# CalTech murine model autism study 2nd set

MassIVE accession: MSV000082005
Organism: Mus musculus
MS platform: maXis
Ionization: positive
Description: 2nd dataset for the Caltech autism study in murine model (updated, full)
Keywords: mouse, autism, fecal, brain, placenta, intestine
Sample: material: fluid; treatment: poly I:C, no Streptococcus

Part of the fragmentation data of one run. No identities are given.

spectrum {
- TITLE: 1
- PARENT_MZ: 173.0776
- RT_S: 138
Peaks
84.9592 ; intensité 8
113.0814 ; intensité 10
122.0159 ; intensité 10
130.0382 ; intensité 9
130.0850 ; intensité 9
132.0048 ; intensité 7
133.0045 ; intensité 7
148.9798 ; intensité 6
149.9458 ; intensité 28
150.0154 ; intensité 59
151.9287 ; intensité 5
153.0690 ; intensité 12
167.9543 ; intensité 21
173.0786 ; intensité 100
}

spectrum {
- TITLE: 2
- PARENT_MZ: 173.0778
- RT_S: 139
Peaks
99.9540 ; intensité 3
113.0354 ; intensité 8
122.0230 ; intensité 10
125.9849 ; intensité 4
132.0009 ; intensité 11
148.0198 ; intensité 5
149.9415 ; intensité 10
149.9605 ; intensité 16
150.0111 ; intensité 53
167.7944 ; intensité 7
167.9556 ; intensité 16
168.0132 ; intensité 6
173.0794 ; intensité 100
}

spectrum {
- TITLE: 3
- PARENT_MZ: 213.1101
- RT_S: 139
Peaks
84.9575 ; intensité 3
125.9772 ; intensité 6
133.0655 ; intensité 8
138.1049 ; intensité 9
143.9962 ; intensité 26
149.9411 ; intensité 11
152.0954 ; intensité 6
162.0077 ; intensité 21
165.0074 ; intensité 6
169.0989 ; intensité 8
185.0201 ; intensité 13
190.9633 ; intensité 12
194.1614 ; intensité 5
195.0706 ; intensité 9
213.1062 ; intensité 100
}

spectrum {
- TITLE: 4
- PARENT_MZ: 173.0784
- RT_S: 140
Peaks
90.9052 ; intensité 7
112.9854 ; intensité 5
131.0092 ; intensité 6
131.9288 ; intensité 5
132.0025 ; intensité 24
133.9649 ; intensité 7
137.0616 ; intensité 7
139.0358 ; intensité 3
144.9814 ; intensité 7
145.0608 ; intensité 5
149.9390 ; intensité 3
150.0141 ; intensité 54
151.9799 ; intensité 6
155.1022 ; intensité 6
167.9315 ; intensité 6
167.9528 ; intensité 6
169.0025 ; intensité 6
169.9858 ; intensité 9
173.0757 ; intensité 100
}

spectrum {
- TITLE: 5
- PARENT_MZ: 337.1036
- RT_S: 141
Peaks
83.0827 ; intensité 8
113.0542 ; intensité 6
149.0109 ; intensité 11
155.8902 ; intensité 16
158.0873 ; intensité 10
159.1233 ; intensité 10
201.0579 ; intensité 11
217.1662 ; intensité 9
218.9439 ; intensité 10
238.7422 ; intensité 14
257.0666 ; intensité 8
275.0697 ; intensité 6
279.0029 ; intensité 8
289.0822 ; intensité 10
297.0431 ; intensité 8
313.2096 ; intensité 10
329.1524 ; intensité 8
331.2220 ; intensité 7
334.0922 ; intensité 9
335.1780 ; intensité 12
335.2088 ; intensité 12
337.1022 ; intensité 100
}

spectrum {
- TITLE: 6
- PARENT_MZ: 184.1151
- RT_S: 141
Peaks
75.0202 ; intensité 13
77.0040 ; intensité 15
81.0717 ; intensité 13
97.9685 ; intensité 32
103.9501 ; intensité 13
107.0533 ; intensité 15
113.9608 ; intensité 21
115.9758 ; intensité 19
120.9080 ; intensité 14
125.0619 ; intensité 15
131.9714 ; intensité 13
141.9577 ; intensité 17
143.0877 ; intensité 14
156.1395 ; intensité 27
159.9685 ; intensité 73
161.0965 ; intensité 68
163.0533 ; intensité 14
163.1105 ; intensité 18
177.9801 ; intensité 25
179.1092 ; intensité 23
179.9911 ; intensité 12
184.1127 ; intensité 100
}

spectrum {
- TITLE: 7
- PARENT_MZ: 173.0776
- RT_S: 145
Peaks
85.0383 ; intensité 7
126.9967 ; intensité 8
130.0286 ; intensité 6
131.9773 ; intensité 10
132.0044 ; intensité 19
140.0288 ; intensité 9
148.9777 ; intensité 15
149.9407 ; intensité 18
150.0139 ; intensité 59
151.0134 ; intensité 6
171.1839 ; intensité 6
173.0745 ; intensité 100
}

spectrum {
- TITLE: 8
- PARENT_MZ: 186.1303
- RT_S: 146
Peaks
75.0256 ; intensité 17
79.0210 ; intensité 11
84.9612 ; intensité 10
85.1028 ; intensité 14
102.9705 ; intensité 12
122.9959 ; intensité 10
141.0625 ; intensité 11
143.9947 ; intensité 10
145.0967 ; intensité 21
146.9566 ; intensité 6
163.1171 ; intensité 96
163.9409 ; intensité 8
164.1141 ; intensité 8
166.9284 ; intensité 8
167.1040 ; intensité 8
173.0710 ; intensité 10
179.9547 ; intensité 10
181.1227 ; intensité 21
181.9472 ; intensité 7
183.1155 ; intensité 8
184.0773 ; intensité 11
186.1288 ; intensité 100
}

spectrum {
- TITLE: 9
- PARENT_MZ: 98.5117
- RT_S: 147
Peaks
86.0066 ; intensité 49
87.0037 ; intensité 76
96.0063 ; intensité 100
}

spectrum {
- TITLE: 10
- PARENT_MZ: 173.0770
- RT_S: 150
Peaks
86.0989 ; intensité 6
104.0103 ; intensité 6
120.9800 ; intensité 6
125.9875 ; intensité 5
132.0013 ; intensité 5
133.9047 ; intensité 6
139.9285 ; intensité 6
143.9889 ; intensité 6
149.9411 ; intensité 25
150.0151 ; intensité 49
167.9502 ; intensité 4
171.0105 ; intensité 7
173.0783 ; intensité 100
}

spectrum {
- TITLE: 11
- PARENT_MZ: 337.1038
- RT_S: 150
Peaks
132.9566 ; intensité 11
139.1113 ; intensité 16
172.0793 ; intensité 9
173.0639 ; intensité 12
185.0141 ; intensité 9
187.0351 ; intensité 9
197.0994 ; intensité 12
211.9655 ; intensité 12
236.9682 ; intensité 12
239.9452 ; intensité 11
245.1524 ; intensité 9
249.1038 ; intensité 18
263.1643 ; intensité 11
283.0840 ; intensité 10
289.0823 ; intensité 9
313.0372 ; intensité 15
319.1377 ; intensité 10
320.2431 ; intensité 17
330.1093 ; intensité 10
335.1858 ; intensité 10
335.2152 ; intensité 14
337.1030 ; intensité 100
}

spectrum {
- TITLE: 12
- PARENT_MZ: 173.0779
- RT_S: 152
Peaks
132.0038 ; intensité 18
150.0143 ; intensité 24
150.9683 ; intensité 4
154.0367 ; intensité 7
162.9982 ; intensité 7
173.0797 ; intensité 100
}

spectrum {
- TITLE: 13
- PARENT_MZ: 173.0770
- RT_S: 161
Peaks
99.0011 ; intensité 5
115.0367 ; intensité 12
120.9805 ; intensité 7
122.0208 ; intensité 7
131.9328 ; intensité 8
131.9954 ; intensité 12
132.9754 ; intensité 12
133.0667 ; intensité 9
146.9978 ; intensité 10
149.9394 ; intensité 35
150.0141 ; intensité 50
151.0148 ; intensité 14
151.9355 ; intensité 13
157.0736 ; intensité 12
169.9435 ; intensité 8
173.0771 ; intensité 100
}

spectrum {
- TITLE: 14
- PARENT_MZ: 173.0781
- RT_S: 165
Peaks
88.0054 ; intensité 6
90.8964 ; intensité 7
95.0841 ; intensité 13
122.0235 ; intensité 16
131.9332 ; intensité 8
132.0044 ; intensité 20
132.8899 ; intensité 7
149.9383 ; intensité 29
149.9923 ; intensité 5
150.0147 ; intensité 25
154.9604 ; intensité 6
154.9906 ; intensité 8
167.9354 ; intensité 9
170.0378 ; intensité 11
173.0793 ; intensité 100
}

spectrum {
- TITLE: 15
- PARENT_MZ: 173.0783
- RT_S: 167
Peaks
92.8975 ; intensité 7
104.9842 ; intensité 8
116.9883 ; intensité 8
122.0195 ; intensité 11
125.9855 ; intensité 9
131.9285 ; intensité 17
132.0054 ; intensité 16
132.9304 ; intensité 8
147.9814 ; intensité 11
149.9395 ; intensité 41
149.9925 ; intensité 11
150.0120 ; intensité 66
153.0239 ; intensité 14
167.9453 ; intensité 7
168.0190 ; intensité 10
173.0763 ; intensité 100
}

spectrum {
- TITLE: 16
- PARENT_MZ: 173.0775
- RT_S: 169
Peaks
122.0203 ; intensité 10
131.9310 ; intensité 7
149.9410 ; intensité 23
150.0133 ; intensité 61
154.0840 ; intensité 4
163.0686 ; intensité 5
169.9903 ; intensité 4
173.0775 ; intensité 100
}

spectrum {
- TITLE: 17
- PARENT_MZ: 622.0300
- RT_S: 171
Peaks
227.9864 ; intensité 4
247.9320 ; intensité 8
260.0379 ; intensité 4
263.9872 ; intensité 5
267.0124 ; intensité 4
267.9277 ; intensité 5
270.9273 ; intensité 4
287.1914 ; intensité 4
333.9374 ; intensité 5
352.9564 ; intensité 4
353.3520 ; intensité 4
371.0400 ; intensité 5
393.9747 ; intensité 4
455.9817 ; intensité 5
472.9287 ; intensité 6
476.0081 ; intensité 5
477.9878 ; intensité 14
540.0052 ; intensité 5
558.0135 ; intensité 6
558.9554 ; intensité 4
565.3028 ; intensité 5
622.0325 ; intensité 100
}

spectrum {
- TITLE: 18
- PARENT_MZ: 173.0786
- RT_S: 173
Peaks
104.0089 ; intensité 5
131.9315 ; intensité 20
149.9409 ; intensité 16
150.0148 ; intensité 57
151.9366 ; intensité 6
151.9788 ; intensité 13
153.9537 ; intensité 7
156.1031 ; intensité 12
157.1118 ; intensité 8
167.9475 ; intensité 7
169.9498 ; intensité 7
173.0770 ; intensité 100
}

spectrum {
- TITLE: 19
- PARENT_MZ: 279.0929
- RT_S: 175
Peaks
109.0986 ; intensité 9
131.0001 ; intensité 9
171.0429 ; intensité 13
173.0518 ; intensité 11
176.9389 ; intensité 8
178.9902 ; intensité 8
185.9834 ; intensité 9
194.9689 ; intensité 9
198.9418 ; intensité 9
201.0451 ; intensité 7
205.0843 ; intensité 8
211.9406 ; intensité 9
219.0296 ; intensité 8
219.0570 ; intensité 10
236.9751 ; intensité 10
237.0309 ; intensité 7
237.1097 ; intensité 8
238.9990 ; intensité 8
258.9761 ; intensité 12
277.1409 ; intensité 15
277.1809 ; intensité 7
279.0909 ; intensité 100
}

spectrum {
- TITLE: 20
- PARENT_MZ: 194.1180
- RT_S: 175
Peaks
117.0654 ; intensité 6
128.9832 ; intensité 7
135.0446 ; intensité 22
135.9524 ; intensité 7
152.9975 ; intensité 6
170.0393 ; intensité 6
170.9447 ; intensité 9
179.0063 ; intensité 9
185.0954 ; intensité 6
194.1199 ; intensité 100
}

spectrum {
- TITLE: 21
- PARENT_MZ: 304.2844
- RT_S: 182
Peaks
85.0971 ; intensité 7
93.0678 ; intensité 8
113.0602 ; intensité 39
122.0801 ; intensité 9
141.0088 ; intensité 8
141.0706 ; intensité 9
162.0135 ; intensité 10
167.0047 ; intensité 9
189.0394 ; intensité 13
218.9512 ; intensité 7
220.0363 ; intensité 10
220.9956 ; intensité 10
256.2638 ; intensité 6
274.9009 ; intensité 13
280.0098 ; intensité 12
282.0064 ; intensité 11
298.9312 ; intensité 7
302.2730 ; intensité 7
304.2803 ; intensité 100
}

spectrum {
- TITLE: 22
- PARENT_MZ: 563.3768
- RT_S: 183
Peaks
140.1452 ; intensité 5
148.9996 ; intensité 5
152.9754 ; intensité 13
172.9012 ; intensité 6
175.0901 ; intensité 6
193.1281 ; intensité 6
288.1027 ; intensité 6
321.9791 ; intensité 6
340.9229 ; intensité 8
400.0008 ; intensité 5
404.9453 ; intensité 6
412.9366 ; intensité 6
413.4792 ; intensité 5
422.1804 ; intensité 6
437.9703 ; intensité 5
442.4792 ; intensité 6
448.8857 ; intensité 5
498.4443 ; intensité 6
506.0255 ; intensité 6
516.9844 ; intensité 6
518.9960 ; intensité 6
563.3806 ; intensité 100
}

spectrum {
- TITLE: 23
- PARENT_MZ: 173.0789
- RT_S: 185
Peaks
84.9615 ; intensité 11
99.0028 ; intensité 12
113.1320 ; intensité 10
131.8375 ; intensité 12
132.0030 ; intensité 24
132.9763 ; intensité 8
149.9411 ; intensité 23
150.0134 ; intensité 37
155.9674 ; intensité 8
162.0088 ; intensité 10
167.0015 ; intensité 7
173.0785 ; intensité 100
}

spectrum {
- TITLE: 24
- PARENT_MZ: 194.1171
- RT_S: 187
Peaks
134.8862 ; intensité 4
135.0436 ; intensité 18
136.0494 ; intensité 6
146.9676 ; intensité 8
170.9892 ; intensité 10
171.0137 ; intensité 16
177.0038 ; intensité 9
194.1161 ; intensité 100
}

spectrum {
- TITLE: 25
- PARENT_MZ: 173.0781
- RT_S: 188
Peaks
84.9586 ; intensité 9
90.9003 ; intensité 5
131.9305 ; intensité 24
133.9235 ; intensité 8
146.9887 ; intensité 11
149.9369 ; intensité 13
150.0136 ; intensité 44
151.9434 ; intensité 8
152.0690 ; intensité 14
167.0235 ; intensité 6
170.0490 ; intensité 11
173.0770 ; intensité 100
}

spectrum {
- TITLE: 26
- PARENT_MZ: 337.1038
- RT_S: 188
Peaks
84.0806 ; intensité 8
97.0260 ; intensité 10
155.0043 ; intensité 10
156.0126 ; intensité 14
165.0111 ; intensité 13
197.1074 ; intensité 10
204.9941 ; intensité 10
207.0387 ; intensité 12
231.1186 ; intensité 11
238.9563 ; intensité 11
239.8311 ; intensité 10
240.9538 ; intensité 9
259.2397 ; intensité 12
261.9980 ; intensité 8
277.1034 ; intensité 9
294.9513 ; intensité 9
300.2083 ; intensité 8
306.1366 ; intensité 8
312.8591 ; intensité 9
317.1343 ; intensité 8
317.9748 ; intensité 11
337.1069 ; intensité 100
}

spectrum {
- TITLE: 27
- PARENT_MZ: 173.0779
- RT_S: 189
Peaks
84.9584 ; intensité 12
90.9032 ; intensité 5
112.0404 ; intensité 9
122.0220 ; intensité 12
126.0156 ; intensité 6
131.9358 ; intensité 20
131.9745 ; intensité 8
132.0012 ; intensité 7
142.0825 ; intensité 9
149.0198 ; intensité 4
149.9431 ; intensité 16
150.0127 ; intensité 78
151.9361 ; intensité 5
167.0064 ; intensité 9
167.0366 ; intensité 10
167.9456 ; intensité 5
173.0776 ; intensité 100
}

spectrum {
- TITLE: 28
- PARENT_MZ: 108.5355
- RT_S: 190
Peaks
87.0032 ; intensité 85
97.5141 ; intensité 17
98.4574 ; intensité 5
98.5128 ; intensité 100
}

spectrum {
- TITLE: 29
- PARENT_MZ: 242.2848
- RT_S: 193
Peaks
85.0998 ; intensité 8
98.9855 ; intensité 9
112.0510 ; intensité 8
126.1377 ; intensité 8
143.9962 ; intensité 6
149.0736 ; intensité 6
203.0509 ; intensité 8
205.0090 ; intensité 11
214.9192 ; intensité 8
239.9685 ; intensité 10
240.0414 ; intensité 5
242.2819 ; intensité 100
}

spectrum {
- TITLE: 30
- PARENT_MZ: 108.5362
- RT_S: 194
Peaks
90.9459 ; intensité 29
95.0119 ; intensité 100
96.0024 ; intensité 59
}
